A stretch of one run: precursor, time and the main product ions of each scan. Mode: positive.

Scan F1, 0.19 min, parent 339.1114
105.0319 13
163.0740 13
215.0234 7
269.9179 5
290.8987 11
294.9211 6
295.9213 5
299.9070 6
308.9089 9
313.9265 5
314.9290 7
331.2207 4
337.1036 100
337.2038 5
339.1100 6

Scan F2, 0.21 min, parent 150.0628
77.0387 22
95.0495 25
97.0074 5
105.0341 100
106.0357 8
122.0193 5

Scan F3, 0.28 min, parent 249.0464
101.0078 24
103.0051 7
104.1059 12
113.0054 8
118.0857 8
119.0182 63
120.0192 5
121.0158 7
129.0024 53
130.0057 5
131.0183 22
133.0325 9
136.0468 11
137.0296 20
143.0183 47
144.0225 7
145.0179 7
145.0309 9
147.0134 100
148.0149 9
149.0107 7
149.0293 22
153.0060 5
155.0184 25
157.0141 5
157.0341 7
159.0150 8
161.0296 37
167.0192 9
171.0134 14
173.0291 41
175.0262 5
177.0236 8
185.0302 6
189.0233 17
249.0481 8

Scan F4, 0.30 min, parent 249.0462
97.0280 9
101.0077 29
103.0105 7
104.1068 7
113.0067 13
118.0859 8
119.0184 65
121.0158 11
125.0082 7
129.0035 54
130.0042 7
131.0176 42
133.0345 14
136.0459 9
137.0286 22
141.0035 13
143.0183 43
145.0320 15
147.0132 100
148.0166 11
149.0260 16
153.0023 8
155.0199 41
159.0131 13
161.0284 42
163.0273 8
167.0200 9
171.0140 23
173.0286 64
174.0318 9
175.0254 9
177.0241 8
185.0298 8
186.1107 7
189.0275 10
214.1090 6

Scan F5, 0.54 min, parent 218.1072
84.0809 18
84.9589 14
95.0477 26
98.0240 14
98.9755 15
105.0343 66
112.9900 20
121.0111 13
121.0665 13
124.0740 31
127.0102 17
129.0204 14
131.0027 22
140.1045 17
147.0341 32
158.0973 13
160.1011 15
160.9914 15
161.0152 15
171.0535 15
173.0124 19
176.1504 13
179.0015 32
191.0188 27
197.0124 49
198.9276 16
200.1639 18
205.0404 13
215.0224 95
218.1084 100

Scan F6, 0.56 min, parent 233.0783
74.0597 28
84.0805 89
84.9598 32
98.9748 59
105.0336 41
110.9766 30
116.9851 64
123.0800 32
127.0048 28
129.0705 24
130.9968 34
134.0585 24
137.0606 30
139.1228 64
143.0601 24
154.9989 27
155.0308 26
159.0284 41
159.0501 34
161.0462 32
163.0268 68
174.9862 47
175.0264 27
178.9997 53
181.0228 34
187.0873 27
188.0899 33
189.0041 26
191.0219 33
197.0150 32
198.0155 27
198.9302 85
200.0663 38
215.0248 57
215.0872 72
216.9400 100

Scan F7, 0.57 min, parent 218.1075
84.9582 17
85.0650 17
86.1005 12
95.0506 25
98.9728 13
105.0340 50
111.0437 13
124.0749 32
131.0014 22
143.0398 13
149.0138 19
149.0691 18
151.0280 16
156.1382 23
158.0807 19
160.9951 27
167.0214 13
174.9890 14
179.0006 42
197.0113 80
200.0695 14
215.0231 100
216.0301 15
218.1067 95

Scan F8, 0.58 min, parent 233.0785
84.0812 62
84.9588 52
85.0266 31
86.0951 42
97.0625 27
98.9751 51
100.0752 29
105.0345 100
106.0375 28
115.0080 26
117.0035 26
127.0770 26
130.0860 37
135.0839 31
145.0179 29
147.0296 30
148.0449 30
158.9271 30
159.0317 53
161.0477 31
163.0268 49
170.9619 35
174.9841 26
177.0391 26
181.0340 54
187.0265 29
187.0535 37
193.0384 30
197.0127 54
198.9288 48
200.0717 42
215.0226 52
215.0877 37
216.9375 64
231.0842 42
233.0806 27

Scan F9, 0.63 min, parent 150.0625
77.0382 13
95.0484 24
96.0520 6
97.0079 5
105.0337 100
106.0391 14
150.0618 5

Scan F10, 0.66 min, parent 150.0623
77.0387 37
95.0484 34
97.0082 4
105.0027 4
105.0341 100
106.0348 7
106.0675 7

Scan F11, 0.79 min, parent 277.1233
95.0492 4
136.0757 6
171.0307 5
189.0434 7
198.9275 7
201.0460 5
207.0549 8
216.9412 11
219.0543 5
234.9516 100
235.9516 10
236.9498 8
252.9612 25
259.1146 28
275.1105 9
277.1264 8

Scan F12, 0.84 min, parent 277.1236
132.0447 5
149.0221 4
171.0336 4
189.0434 7
198.9300 6
203.0227 4
207.0519 7
216.9403 13
234.9507 100
235.9508 11
236.9503 8
252.9614 37
259.1143 24
275.1098 12
277.1261 8

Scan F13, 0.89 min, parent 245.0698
84.9591 15
105.0330 7
115.0058 9
118.0459 5
119.0836 7
127.0062 23
127.0508 7
129.0220 10
137.0253 6
141.0198 14
143.1084 4
145.0171 26
147.0325 19
151.0248 5
155.0379 19
159.0331 19
163.0299 10
165.0439 6
166.1449 4
171.0332 6
171.0872 6
173.0467 22
177.0429 17
181.0529 18
183.0997 7
191.0589 37
197.0155 6
199.0635 54
202.1060 5
205.0373 9
215.0197 5
215.0553 5
217.0747 100
231.0755 7
235.0838 14
245.0692 5

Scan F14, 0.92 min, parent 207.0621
84.9591 6
91.0531 12
105.0332 17
115.0534 27
116.0594 4
117.0579 17
118.0644 100
119.0667 9
120.0804 5
127.0529 4
130.0639 27
132.0440 7
132.0804 29
133.0810 4
134.0956 5
135.0811 7
142.0651 24
143.0503 5
143.0722 53
144.0797 36
145.0666 5
145.0829 5
146.0596 83
147.0607 9
156.9733 9
158.9929 5
159.0904 14
170.0607 17
174.9847 33
184.9659 6
188.0700 12
197.0112 7
199.0620 4

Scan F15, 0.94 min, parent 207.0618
91.0534 11
95.0504 7
105.0349 10
105.0423 11
115.0536 24
116.0591 7
117.0584 9
118.0645 100
119.0684 9
130.0641 21
132.0801 26
135.0810 8
138.9627 6
142.0650 25
143.0717 46
144.0800 43
145.0840 7
146.0594 73
147.0625 7
155.0608 7
156.9728 10
159.0345 4
159.0911 14
160.0760 4
170.0601 18
174.9837 20
184.9677 7
188.0694 9

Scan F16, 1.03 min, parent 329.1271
105.0323 42
106.0360 4
149.0592 100
161.0472 8
169.0152 12
179.0600 7
179.1160 4
181.0539 5
183.0957 5
187.0278 26
199.0649 9
205.0373 40
206.0415 4
217.0743 20
223.0468 12
235.0847 4
235.1440 8
253.1535 6
263.0537 5
277.1587 6
281.0647 6
295.1653 5
311.1136 5
329.1274 7

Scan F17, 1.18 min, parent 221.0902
98.9737 5
105.0344 10
132.0661 9
137.0578 4
147.0551 5
148.0610 4
149.0114 6
160.0646 23
163.0487 5
174.9800 5
176.0567 12
176.9824 7
177.0642 19
179.0003 5
184.9684 5
189.0658 5
197.0116 7
203.0404 5
205.0606 100
206.0653 30
207.0704 5
215.0254 6
221.0930 27

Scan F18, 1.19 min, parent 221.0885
95.0491 7
98.9740 5
105.0336 10
119.0610 7
133.0739 4
145.0154 5
145.0501 4
148.0645 4
152.9473 5
160.0620 26
161.0730 7
170.9638 6
174.9845 9
176.0575 8
176.9831 7
177.0635 16
188.9738 5
194.9916 4
197.0104 7
201.1034 5
203.0430 7
205.0608 100
206.0685 25
207.0749 5
215.0201 9
216.0252 5
219.0522 5

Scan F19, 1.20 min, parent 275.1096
186.0898 4
198.9303 8
203.0558 5
216.9419 14
234.9512 100
235.9529 6
236.9501 6
252.9621 30
253.9630 5
259.1137 9
275.1099 8

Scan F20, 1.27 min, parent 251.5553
105.0326 4
111.0420 5
123.0428 7
139.0054 4
139.0388 27
146.9957 7
147.0433 4
157.0155 4
163.0281 6
165.9928 4
167.0375 5
169.0174 7
174.9861 5
184.0063 5
185.0461 9
197.0120 11
198.9315 8
203.0588 16
209.0127 7
211.0267 6
215.0227 12
216.9415 16
227.0241 10
229.0382 10
234.9507 100
235.9473 5
245.0372 8
247.0498 8

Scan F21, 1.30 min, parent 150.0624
77.0391 21
95.0488 20
103.0554 6
105.0336 100
106.0447 16

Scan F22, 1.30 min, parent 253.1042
105.0329 8
139.0379 18
156.9740 4
163.0723 5
174.9841 9
179.0009 5
185.0485 9
197.0129 6
198.9285 9
203.0583 18
211.0239 5
215.0222 5
216.9414 23
227.0223 7
229.0395 8
230.9303 5
234.9509 100
235.9482 8
236.9483 15
245.0329 5
247.0481 7

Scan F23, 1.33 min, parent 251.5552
105.0326 8
110.9743 7
123.0417 4
128.9864 8
139.0384 31
147.0423 7
160.9910 5
167.0365 4
174.9839 5
184.0022 5
185.0496 6
192.0650 9
197.0086 8
198.9291 5
200.9455 5
203.0220 4
203.0580 9
209.0111 10
211.0260 5
215.0229 16
216.9395 17
221.0691 5
227.0220 10
229.0370 8
234.9510 100
235.9516 8
245.0339 14
247.0478 8

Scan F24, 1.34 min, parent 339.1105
105.0323 16
123.0438 5
139.0379 19
147.0449 7
163.0794 6
181.0836 12
183.0992 16
203.0603 5
215.0204 5
229.0383 5
233.0731 6
247.0439 10
330.9958 4
331.2136 6
337.1045 100
339.1114 8

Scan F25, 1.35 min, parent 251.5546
98.9754 5
105.0313 6
110.9744 11
123.0449 13
128.9862 5
132.0821 5
139.0381 40
146.9960 6
147.0446 6
177.0404 4
181.0157 5
183.0303 5
184.0032 5
185.0473 8
191.0008 4
192.0690 7
197.0123 8
198.9299 6
199.0282 5
202.0157 6
203.0589 14
209.0093 7
211.0294 5
215.0228 8
216.9406 13
227.0204 14
229.0396 6
234.9509 100
235.9508 9
236.9480 6
245.0319 13
247.0469 6

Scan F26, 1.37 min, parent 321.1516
105.0356 6
123.0432 7
139.0385 13
174.0241 4
177.0072 6
179.0026 5
181.0464 5
183.0302 5
192.0642 5
197.0104 9
201.0463 4
215.0220 20
231.0711 4
303.1390 100
304.1471 13
319.1338 7
319.1913 4
321.1525 38

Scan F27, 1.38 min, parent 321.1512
105.0325 8
123.0431 9
139.0365 16
179.0008 10
190.0846 5
197.0121 9
201.0460 7
207.0672 7
215.0217 21
245.0326 6
248.9394 9
303.1415 100
304.1484 11
319.1373 14
321.1521 44

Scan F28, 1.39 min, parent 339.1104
105.0328 14
123.0445 6
139.0399 13
163.0750 7
181.0468 5
181.0832 10
183.0981 7
207.0667 4
215.0235 5
223.0921 4
233.0742 9
296.9160 4
321.0587 4
337.1047 100
339.1135 8

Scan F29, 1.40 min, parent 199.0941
91.0535 7
95.0487 9
105.0411 14
106.9928 10
107.0857 6
116.9747 6
129.0237 6
133.0266 6
138.9632 14
140.9600 10
150.9585 6
151.0784 5
156.9714 30
158.9678 25
170.9621 6
174.9814 100
175.9811 7
176.9805 61
179.0016 9
188.9762 5
191.0247 6
192.9854 6
194.9902 31
197.0091 7

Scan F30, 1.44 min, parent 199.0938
105.0360 14
106.9915 12
107.0455 6
120.9519 6
121.0654 5
125.0003 10
127.0071 6
138.9630 18
139.9630 6
140.9586 10
151.0358 9
156.9719 29
157.9610 5
158.9701 30
159.9711 6
160.9909 8
174.9834 100
175.9718 7
176.9799 49
177.9752 6
192.9828 16
194.9922 19
197.0123 8

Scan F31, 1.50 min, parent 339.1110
105.0323 12
139.0382 15
163.0744 9
215.0228 5
277.1202 4
279.0510 5
303.0486 8
308.9088 5
337.1049 100

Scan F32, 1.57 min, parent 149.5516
77.0384 42
95.0492 40
98.9749 6
105.0050 8
105.0352 100
125.0268 5
142.9999 6
143.0380 13

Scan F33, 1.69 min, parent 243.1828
79.0579 5
81.0690 13
84.0807 14
85.0652 6
86.0944 9
95.0496 8
98.9739 12
102.0912 100
103.0950 7
105.0356 10
109.0655 6
119.0861 8
123.1160 49
137.0262 5
139.0371 14
141.0663 6
158.9947 6
159.0322 6
173.0108 6
181.0512 7
182.0476 8
191.0256 11
193.0364 7
197.0130 13
197.0510 6
215.0235 13
215.0589 9
217.0778 15
227.0575 6
233.0651 11
234.9516 8
235.0840 5

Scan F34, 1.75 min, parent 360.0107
105.0330 89
139.0361 8
163.0748 100
181.0499 11
191.0331 6
193.0480 8
215.0609 5
223.0946 7
257.0690 5
291.0819 6

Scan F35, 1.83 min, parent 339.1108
105.0332 15
141.0542 5
163.0753 11
169.0491 11
217.0340 8
233.0737 6
261.0250 5
277.0327 4
308.9074 5
337.1041 100
339.1126 6

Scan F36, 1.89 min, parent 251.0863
98.9747 5
151.0400 6
179.0008 4
197.0078 4
198.9316 8
215.0218 7
216.0892 5
216.9406 24
234.9512 100
246.0022 4

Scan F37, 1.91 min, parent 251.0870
174.9846 5
198.9320 8
200.9485 6
215.0241 6
216.9425 16
231.1111 4
234.9511 100
235.9505 4

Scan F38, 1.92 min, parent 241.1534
81.0700 7
84.9574 4
102.0911 35
105.0345 20
107.0601 7
108.0681 9
123.1158 13
160.1104 5
177.1384 100
178.1423 8
181.0152 6
181.0457 5
197.0480 4
199.0261 8
205.1333 7
206.1350 4
217.0378 25
223.1428 13
231.0554 4
235.0499 4

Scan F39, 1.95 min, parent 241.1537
81.0697 5
84.0794 4
102.0900 18
105.0332 18
123.1168 8
128.1067 4
160.1118 6
177.1385 100
178.1400 8
199.0273 11
205.1330 7
217.0385 16
223.1427 15

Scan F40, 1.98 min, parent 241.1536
102.0914 10
105.0340 7
108.0676 5
160.1111 6
177.1383 100
178.1420 7
205.1331 10
217.0372 6
223.1441 14

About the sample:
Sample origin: Homo sapiens
MS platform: impact
Preparation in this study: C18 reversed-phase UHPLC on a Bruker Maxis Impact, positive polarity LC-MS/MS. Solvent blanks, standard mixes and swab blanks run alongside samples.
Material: Stool
Method: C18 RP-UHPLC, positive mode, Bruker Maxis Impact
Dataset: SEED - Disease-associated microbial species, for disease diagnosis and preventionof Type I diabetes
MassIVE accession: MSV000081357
